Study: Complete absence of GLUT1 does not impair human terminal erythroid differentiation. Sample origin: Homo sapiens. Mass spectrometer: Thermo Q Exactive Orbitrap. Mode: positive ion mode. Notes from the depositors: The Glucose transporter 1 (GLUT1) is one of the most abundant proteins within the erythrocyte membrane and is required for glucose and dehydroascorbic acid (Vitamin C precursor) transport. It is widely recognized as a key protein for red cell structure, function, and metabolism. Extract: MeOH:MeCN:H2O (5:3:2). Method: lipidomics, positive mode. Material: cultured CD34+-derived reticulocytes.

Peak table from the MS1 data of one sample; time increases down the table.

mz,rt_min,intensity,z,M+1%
417.3323,0.94,1.2e5,-,-
461.3586,0.94,9.3e4,1,27
381.2611,0.94,9.0e4,-,-
191.1795,0.94,7.8e4,-,-
341.2688,0.94,5.1e4,-,-
1117.2432,0.94,3.5e4,-,-
151.0966,0.94,3.2e4,-,-
135.1169,0.94,2.7e4,-,-
968.2040,0.94,1.8e4,-,-
1042.2444,0.94,1.5e4,-,-
225.2213,0.94,1.4e4,-,-
225.0430,0.96,5.7e4,-,-
283.1214,0.96,5.4e4,-,-
320.2949,0.96,4.6e4,-,-
253.2161,0.96,3.8e4,-,-
241.0495,0.96,2.8e4,-,-
243.2180,0.96,2.0e4,-,-
419.7746,0.96,1.8e4,-,-
309.2272,0.96,1.6e4,-,-
263.1459,0.96,1.6e4,-,-
370.2953,0.99,6.8e4,-,-
176.9831,0.99,5.9e4,-,-
158.0126,0.99,4.9e4,-,-
399.3468,0.99,2.6e4,-,-
139.0179,0.99,2.0e4,-,-
260.0569,0.99,1.8e4,-,-
864.5593,0.99,1.7e4,-,-
281.1746,0.99,1.4e4,-,-
352.2247,1.01,1.6e5,1,22
236.2373,1.01,5.5e4,-,-
179.0353,1.01,3.5e4,-,-
270.3156,1.01,3.4e4,-,-
907.2598,1.01,2.1e4,-,-
171.1129,1.01,1.3e4,-,-
248.0651,1.03,4.8e4,-,-
319.2264,1.03,4.0e4,-,-
235.0500,1.03,2.0e4,-,-
232.0366,1.03,1.6e4,-,-
172.1525,1.03,1.6e4,-,-
987.2347,1.03,1.5e4,-,-
143.9810,1.03,1.4e4,-,-
279.2319,1.05,9.4e4,-,-
185.0822,1.05,5.8e4,-,-
190.0121,1.05,3.5e4,-,-
221.1172,1.05,3.0e4,-,-
1057.2817,1.05,1.8e4,-,-
1041.2450,1.05,1.5e4,-,-
244.1909,1.05,1.4e4,-,-
186.0795,1.07,7.6e4,-,-
215.2513,1.07,4.9e4,-,-
180.1471,1.07,2.0e4,-,-
241.0859,1.10,1.6e5,-,-
225.0428,1.10,8.0e4,-,-
299.0616,1.10,6.8e4,-,-
224.0626,1.10,6.1e4,-,-
283.1214,1.10,5.7e4,-,-
225.0601,1.10,5.2e4,-,-
244.1030,1.10,4.2e4,-,-
303.2318,1.10,3.4e4,-,-
981.2782,1.10,3.1e4,-,-
169.1336,1.10,3.1e4,-,-
235.2056,1.10,2.7e4,-,-
297.0824,1.12,1.9e5,-,-
277.2162,1.12,7.5e4,-,-
341.1085,1.12,6.3e4,-,-
244.2635,1.12,6.1e4,-,-
295.2269,1.12,6.0e4,-,-
176.1394,1.12,3.9e4,-,-
696.4439,1.12,3.7e4,-,-
294.1779,1.12,3.3e4,-,-
201.0628,1.12,3.0e4,-,-
355.2876,1.12,2.6e4,-,-
204.1136,1.12,2.2e4,-,-
188.1282,1.12,1.7e4,-,-
262.0913,1.12,1.6e4,-,-
187.1441,1.12,1.5e4,-,-
245.2336,1.12,1.5e4,-,-
420.2474,1.12,1.4e4,-,-
170.2526,1.14,6.0e4,-,-
163.0753,1.14,5.3e4,-,-
212.2373,1.14,4.6e4,-,-
277.2380,1.14,3.4e4,-,-
258.2370,1.14,2.5e4,-,-
229.1436,1.14,2.1e4,-,-
166.0863,1.14,2.0e4,-,-
1179.2082,1.14,1.9e4,-,-
142.1227,1.14,1.9e4,-,-
165.0911,1.14,1.7e4,-,-
226.1802,1.14,1.5e4,-,-
255.1593,1.14,1.5e4,-,-
198.1489,1.14,1.4e4,-,-
192.1383,1.14,1.3e4,-,-
235.1696,1.16,4.6e4,-,-
354.2404,1.16,3.9e4,-,-
982.2783,1.16,2.9e4,-,-
1177.2103,1.16,2.7e4,-,-
348.3261,1.16,2.6e4,-,-
159.9700,1.16,2.1e4,-,-
218.0097,1.16,1.9e4,-,-
267.1954,1.16,1.8e4,-,-
